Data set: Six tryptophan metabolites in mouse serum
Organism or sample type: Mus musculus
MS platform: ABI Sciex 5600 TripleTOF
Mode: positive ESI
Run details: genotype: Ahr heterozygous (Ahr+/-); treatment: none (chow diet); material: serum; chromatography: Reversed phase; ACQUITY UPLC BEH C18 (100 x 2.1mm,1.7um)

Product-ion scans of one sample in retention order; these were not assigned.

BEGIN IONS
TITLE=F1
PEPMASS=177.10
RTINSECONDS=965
59.9331 45
65.0371 21
65.0408 16
91.0498 18
91.0592 18
94.8981 99
98.9676 6
100.9596 52
115.0519 21
121.0310 43
135.9263 90
149.0242 100
161.1145 25
END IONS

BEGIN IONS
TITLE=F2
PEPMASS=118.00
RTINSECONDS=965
55.9356 4
58.0653 100
59.0731 51
59.9296 23
61.9319 6
71.9280 3
72.9378 9
76.9315 15
76.9378 3
89.9383 5
END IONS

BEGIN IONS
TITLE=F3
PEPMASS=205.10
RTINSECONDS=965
79.0535 34
123.0806 100
END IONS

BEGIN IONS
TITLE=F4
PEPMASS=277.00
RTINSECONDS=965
175.1125 86
235.1588 100
235.8574 67
END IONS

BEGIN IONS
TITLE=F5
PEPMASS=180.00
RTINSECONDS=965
152.0594 100
END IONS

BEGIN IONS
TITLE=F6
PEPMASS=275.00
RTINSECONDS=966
71.0883 81
89.0623 91
98.9620 32
107.0708 100
125.8723 36
127.8860 73
133.9274 75
END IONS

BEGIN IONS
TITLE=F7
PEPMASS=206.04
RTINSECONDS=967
160.0960 100
END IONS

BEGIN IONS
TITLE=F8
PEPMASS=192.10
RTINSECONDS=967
60.9359 19
100.9590 25
101.9685 25
105.0727 100
END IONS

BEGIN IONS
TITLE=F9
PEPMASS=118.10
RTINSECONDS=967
55.9360 3
58.0662 100
59.0728 22
59.9292 22
61.9277 13
71.9263 4
76.9322 13
76.9385 8
END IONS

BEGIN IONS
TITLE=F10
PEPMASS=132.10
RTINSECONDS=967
61.9277 4
62.9300 100
73.9370 7
90.9044 38
103.9549 44
END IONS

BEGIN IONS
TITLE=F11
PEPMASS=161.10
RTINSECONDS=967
118.0571 11
133.0658 6
133.0981 4
145.0839 8
161.1000 100
END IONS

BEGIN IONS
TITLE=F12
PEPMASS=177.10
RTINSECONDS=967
57.9361 13
59.9313 14
65.0366 4
79.0548 4
91.0573 8
94.8983 100
100.9561 4
115.0542 19
121.0314 19
135.9249 67
149.0276 73
END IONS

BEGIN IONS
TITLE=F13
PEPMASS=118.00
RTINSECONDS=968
55.9367 6
57.9305 3
58.0653 100
59.0721 10
59.0776 3
59.0809 5
59.9332 9
61.9267 9
61.9338 3
72.9391 12
76.9325 22
98.9592 4
END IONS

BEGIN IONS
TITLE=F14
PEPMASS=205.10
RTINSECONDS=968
93.0746 7
123.0825 100
149.0255 72
205.1001 32
END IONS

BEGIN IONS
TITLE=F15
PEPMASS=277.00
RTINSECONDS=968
177.1300 100
END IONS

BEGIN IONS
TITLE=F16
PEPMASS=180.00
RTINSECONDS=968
108.0833 100
END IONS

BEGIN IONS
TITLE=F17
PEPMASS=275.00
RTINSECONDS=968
89.0604 20
131.0832 29
133.9323 20
205.0021 24
215.8671 100
232.8892 39
END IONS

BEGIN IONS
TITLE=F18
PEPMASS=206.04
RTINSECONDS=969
73.0295 68
160.0966 100
END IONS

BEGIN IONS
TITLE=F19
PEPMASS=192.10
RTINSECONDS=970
105.0705 100
END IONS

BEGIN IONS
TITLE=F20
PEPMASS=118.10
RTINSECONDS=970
55.9344 10
58.0666 100
59.0737 26
59.9313 12
61.9282 21
71.9307 7
72.9375 11
76.9340 27
END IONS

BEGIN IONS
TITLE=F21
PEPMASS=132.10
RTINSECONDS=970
61.9283 11
62.9298 100
77.0396 7
90.9051 5
102.9565 17
103.9566 37
103.9665 9
END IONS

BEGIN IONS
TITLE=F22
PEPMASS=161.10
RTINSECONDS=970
57.9342 60
77.0387 42
84.9647 44
91.0565 83
105.0705 48
115.0534 51
117.0760 51
119.9572 52
128.0596 45
131.0532 36
133.0602 27
145.0677 19
146.0802 38
161.0988 100
END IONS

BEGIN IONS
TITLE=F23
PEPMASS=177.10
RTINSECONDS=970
65.0446 19
91.0559 33
91.0623 11
93.0296 4
94.9007 100
98.9585 23
100.9568 8
131.0839 18
135.9256 84
135.9430 18
149.0233 40
159.1184 10
177.0961 5
END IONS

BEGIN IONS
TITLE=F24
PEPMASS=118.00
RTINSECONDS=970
58.0659 100
59.0735 17
59.9309 12
71.9305 6
72.9362 11
76.9316 25
END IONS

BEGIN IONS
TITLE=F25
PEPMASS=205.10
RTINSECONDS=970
105.0698 40
123.0826 100
149.0225 85
205.0990 44
END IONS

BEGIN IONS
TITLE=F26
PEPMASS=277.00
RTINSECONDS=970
57.0687 97
135.9269 100
END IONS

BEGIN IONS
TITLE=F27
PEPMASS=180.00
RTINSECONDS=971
107.0855 100
END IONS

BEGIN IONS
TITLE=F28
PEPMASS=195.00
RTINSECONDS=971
51.0239 6
58.0649 5
65.0434 5
77.0411 61
95.0498 94
121.0304 54
123.0798 9
139.0426 10
149.0594 32
149.0759 5
159.1193 8
167.0725 100
177.0928 11
END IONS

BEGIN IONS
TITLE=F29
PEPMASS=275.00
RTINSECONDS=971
89.0586 100
129.0740 90
204.9778 76
233.8778 81
END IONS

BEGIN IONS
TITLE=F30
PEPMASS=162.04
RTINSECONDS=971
57.9350 5
58.9425 7
70.0667 12
72.0475 3
73.0292 100
98.9609 4
99.9661 10
116.0560 7
116.0716 47
END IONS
